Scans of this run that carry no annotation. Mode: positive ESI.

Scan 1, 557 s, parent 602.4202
[(81.0325,27); (117.0906,23); (215.1468,30); (226.9500,57); (247.8261,38); (248.1665,24); (267.1760,21); (273.1907,19); (302.2100,20); (351.2288,28); (371.2387,24); (389.2472,24); (447.2967,26); (467.3155,23); (563.3721,26); (599.4002,100); (599.7342,79); (600.0754,23)]

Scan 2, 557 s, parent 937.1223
[(226.9519,13); (362.9210,5); (430.9116,4); (901.6223,13); (902.1191,12); (902.5035,3); (902.6286,100); (903.0407,5); (903.1295,94); (903.4951,4); (903.6293,55); (904.1316,23); (904.6216,6); (905.1316,4); (905.6559,3); (932.6027,3); (933.6824,4); (937.1303,3)]

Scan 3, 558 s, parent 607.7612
[(81.0322,73); (117.0931,77); (175.1301,77); (244.1645,66); (247.8284,54); (267.1783,74); (331.2125,76); (363.9153,63); (380.2490,62); (389.2476,57); (409.2666,62); (447.2982,100); (467.3126,69); (505.3301,83); (563.3773,72); (564.3820,64); (605.3719,67); (605.4183,60)]

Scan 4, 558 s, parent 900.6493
[(99.0804,15); (226.9492,31); (233.1738,14); (387.2276,11); (447.2929,26); (505.3358,27); (563.3816,17); (587.5464,14); (619.4060,12); (621.4162,32); (679.4607,34); (737.5013,24); (738.5118,14); (795.5421,14); (853.5952,16); (872.5809,13); (899.1403,28); (900.6473,100)]

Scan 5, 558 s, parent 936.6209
[(158.9668,4); (226.9515,12); (320.8659,3); (430.9152,3); (769.5735,3); (901.6175,9); (902.1242,6); (902.6245,100); (903.1260,99); (903.2512,2); (903.2970,2); (903.6280,55); (904.0620,2); (904.1303,19); (904.6257,5); (932.1426,2); (932.6260,3); (936.6257,4)]

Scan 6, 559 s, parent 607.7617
[(81.0310,62); (117.0922,46); (186.1240,67); (215.1453,88); (248.1624,62); (267.1791,47); (273.1818,45); (286.8636,49); (305.8668,52); (313.2015,43); (331.2135,47); (389.2545,71); (409.2649,39); (447.2942,86); (505.3322,100); (525.3520,37); (563.3723,100); (604.4222,51)]

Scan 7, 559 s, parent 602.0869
[(81.0318,37); (117.0899,53); (158.9642,33); (175.1307,26); (226.9529,76); (247.8309,51); (267.1783,27); (362.9296,26); (380.7424,25); (389.2487,44); (409.2707,30); (438.2907,41); (447.2869,29); (467.3070,29); (496.3347,31); (599.4016,99); (599.7310,100); (600.0671,71)]

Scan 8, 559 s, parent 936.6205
[(158.9631,4); (226.9513,7); (227.9540,2); (430.9171,3); (498.8995,2); (880.6108,2); (901.6180,5); (902.1127,7); (902.6243,88); (902.9694,2); (903.1270,100); (903.6282,53); (903.9746,2); (904.1317,25); (904.6364,6); (905.1331,5); (932.6099,3); (936.6105,6)]

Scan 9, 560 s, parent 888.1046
[(81.0332,5); (115.0762,5); (117.0915,6); (175.1312,6); (226.9530,5); (233.1740,5); (273.1857,6); (447.3004,6); (563.3745,9); (621.4196,10); (679.4557,6); (795.5372,6); (864.5986,16); (865.0979,8); (865.6062,5); (885.1199,6); (886.5938,12); (888.1017,100)]

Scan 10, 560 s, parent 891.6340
[(117.0910,9); (215.1444,8); (244.1664,13); (273.1883,14); (360.2490,7); (389.2607,8); (505.3302,11); (621.4119,13); (679.4669,11); (737.5050,7); (795.5456,9); (853.5893,8); (864.6085,9); (887.6026,76); (888.1058,100); (888.6013,59); (889.1108,27); (889.6093,7)]

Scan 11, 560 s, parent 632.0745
[(158.9660,6); (226.9531,23); (267.1765,3); (294.9365,6); (362.9247,3); (430.9144,4); (608.7444,15); (608.9282,3); (609.0963,6); (609.4153,89); (609.7482,100); (610.0818,60); (610.4191,20); (610.7479,9); (628.7541,4); (629.1041,3); (629.4536,4); (629.7519,3)]

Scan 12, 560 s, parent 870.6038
[(87.0440,27); (226.9514,17); (362.9262,18); (430.9164,11); (765.4908,11); (821.0622,9); (821.5285,10); (823.5370,9); (827.5787,13); (849.5734,86); (850.0724,100); (850.5787,30); (851.0803,14); (866.5790,9); (867.0759,21); (867.5532,10); (867.6689,10); (870.6014,80)]

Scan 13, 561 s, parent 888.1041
[(117.0912,6); (157.1233,5); (175.1335,8); (186.1247,5); (215.1443,5); (244.1663,7); (273.1881,9); (302.2073,8); (447.2974,5); (563.3743,5); (621.4244,5); (679.4665,5); (795.5524,5); (865.0992,6); (885.6294,8); (886.1263,4); (886.5898,6); (888.1040,100)]

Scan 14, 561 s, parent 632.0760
[(90.9776,3); (158.9637,10); (226.9507,24); (273.1664,2); (430.9156,5); (590.8656,3); (608.7566,3); (609.4169,70); (609.6663,3); (609.7480,100); (610.0883,33); (610.4211,18); (610.7485,6); (611.0967,3); (628.7652,5); (629.0922,5); (629.4434,3); (629.4789,3)]

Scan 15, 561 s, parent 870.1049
[(87.0445,39); (158.9641,17); (226.9521,63); (362.9257,17); (566.8926,16); (820.5438,31); (820.5934,17); (821.0475,14); (821.5412,14); (849.5750,84); (850.0780,100); (850.5789,63); (851.0759,19); (866.5887,22); (867.0846,31); (867.5931,26); (868.1404,20); (870.1045,72)]

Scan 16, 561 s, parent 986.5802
[(226.9515,7); (294.9379,2); (764.2007,2); (901.6021,3); (901.6154,4); (902.1057,6); (902.6254,96); (902.7090,2); (902.9961,3); (903.1271,100); (903.2863,2); (903.6256,52); (904.1302,29); (904.6334,8); (964.5846,3); (982.6334,3); (982.7593,3); (983.0749,2)]

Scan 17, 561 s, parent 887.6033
[(99.0812,5); (117.0921,7); (157.1218,5); (215.1448,6); (226.9517,4); (233.1742,4); (244.1673,5); (273.1897,9); (447.2986,4); (505.3341,5); (621.4174,6); (737.5065,7); (795.5427,4); (864.6000,7); (865.0997,6); (885.1299,6); (885.6188,5); (887.6054,100)]

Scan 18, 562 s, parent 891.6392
[(99.0825,7); (117.0927,8); (175.1339,11); (244.1663,11); (273.1867,8); (302.2090,10); (447.2947,8); (563.3751,8); (621.4218,8); (679.4580,12); (737.5060,12); (864.5989,7); (865.1021,7); (887.6019,71); (888.1047,100); (888.6054,55); (889.1106,27); (889.6045,9)]

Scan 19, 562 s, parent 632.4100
[(90.9761,4); (158.9422,3); (158.9661,8); (226.9506,22); (362.9205,4); (430.9173,2); (430.9401,3); (510.8702,2); (609.0844,7); (609.4145,75); (609.7499,100); (610.0847,50); (610.4186,20); (610.7539,11); (611.0800,4); (628.7609,4); (629.0956,3); (629.4259,5)]

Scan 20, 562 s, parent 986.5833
[(200.9499,4); (226.9525,21); (366.1449,3); (901.6049,6); (902.1047,5); (902.5056,5); (902.6281,98); (903.1296,100); (903.3297,5); (903.4345,3); (903.6327,44); (904.1312,31); (904.6360,16); (905.1412,3); (982.1292,7); (982.6392,9); (983.1895,3); (983.6800,4)]

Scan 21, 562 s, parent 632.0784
[(90.9780,6); (158.9659,17); (226.9523,37); (362.9275,4); (430.9184,6); (608.7371,5); (609.4177,100); (609.7497,98); (610.0858,69); (610.4227,26); (610.7581,7); (624.2729,4); (628.7598,21); (629.1052,32); (629.4379,13); (629.7776,11); (630.1028,5); (630.4178,6)]

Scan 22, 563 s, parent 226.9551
[(90.9769,100); (91.9809,3); (108.9879,4); (145.1091,2); (153.0443,3); (158.9652,49); (159.9715,3); (168.0802,2); (182.8992,2)]

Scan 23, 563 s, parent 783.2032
[(87.0516,9); (184.8880,6); (186.1283,8); (226.9523,10); (235.1632,4); (337.1136,4); (447.9105,4); (762.5163,5); (764.1939,100); (764.4696,11); (764.5320,83); (764.8649,58); (765.1966,31); (765.5341,4); (765.8606,4); (779.5107,11); (781.5527,7); (783.2037,44)]

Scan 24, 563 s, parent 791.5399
[(216.9273,7); (226.9494,7); (362.9285,8); (747.4817,9); (764.2015,13); (764.5292,19); (764.5803,8); (764.8669,100); (765.1996,68); (765.5267,24); (765.8582,11); (768.5415,11); (773.8581,8); (787.5287,10); (788.8821,8); (789.0491,11); (789.5260,11); (791.5350,83)]

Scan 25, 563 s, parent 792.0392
[(216.9270,8); (226.9502,9); (747.4946,9); (756.4858,9); (764.5394,10); (764.8557,10); (765.2055,32); (765.5335,23); (765.8649,14); (766.2058,6); (768.5230,8); (769.0254,8); (777.9897,6); (783.3846,6); (788.5382,8); (789.5601,7); (790.5007,6); (792.0380,100)]

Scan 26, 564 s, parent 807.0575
[(158.9625,18); (226.9533,49); (380.2579,10); (499.9109,14); (566.9114,10); (764.1845,28); (764.5253,38); (764.8614,12); (765.2004,16); (782.8658,14); (783.1983,15); (783.5309,32); (783.8741,32); (784.2092,10); (802.8929,12); (803.1881,15); (805.5289,34); (807.0567,100)]

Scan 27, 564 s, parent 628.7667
[(90.9772,11); (158.9647,12); (184.8947,6); (226.9551,10); (247.8372,7); (325.8849,7); (337.1079,6); (338.1077,8); (569.0187,7); (608.7358,7); (609.4174,100); (609.6977,9); (609.7537,53); (610.0888,66); (610.4197,28); (611.1333,6); (625.9163,16); (628.7627,89)]

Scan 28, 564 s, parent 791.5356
[(216.9241,5); (226.9552,8); (420.8881,5); (488.8685,5); (747.4762,5); (764.5212,23); (764.8699,42); (765.2006,43); (765.5343,16); (765.8594,8); (768.5306,4); (769.0444,7); (769.5203,4); (788.5375,5); (789.0517,8); (789.5068,5); (789.5591,9); (791.5331,100)]

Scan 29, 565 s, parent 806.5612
[(158.9652,6); (200.9548,6); (226.9521,24); (362.9240,9); (430.9161,5); (498.9073,8); (566.8867,4); (764.1890,11); (764.5280,11); (764.8566,9); (765.1828,6); (782.9216,4); (783.2052,12); (784.2030,8); (802.6804,5); (803.2067,5); (804.5625,6); (806.5557,100)]

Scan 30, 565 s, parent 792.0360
[(157.1201,6); (216.9255,5); (226.9505,5); (354.8932,4); (488.8839,4); (747.5062,5); (756.4985,5); (764.1910,9); (765.2004,21); (765.5244,13); (765.8741,5); (768.5307,13); (769.5332,13); (789.0578,10); (789.1970,7); (789.5615,8); (790.0665,6); (792.0369,100)]

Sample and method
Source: Homo sapiens
MS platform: maXis
Preparation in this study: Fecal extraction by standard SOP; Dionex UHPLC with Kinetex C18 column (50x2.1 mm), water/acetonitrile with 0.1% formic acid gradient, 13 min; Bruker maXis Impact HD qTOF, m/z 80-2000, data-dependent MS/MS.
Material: feces
Data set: Danone fermentation study
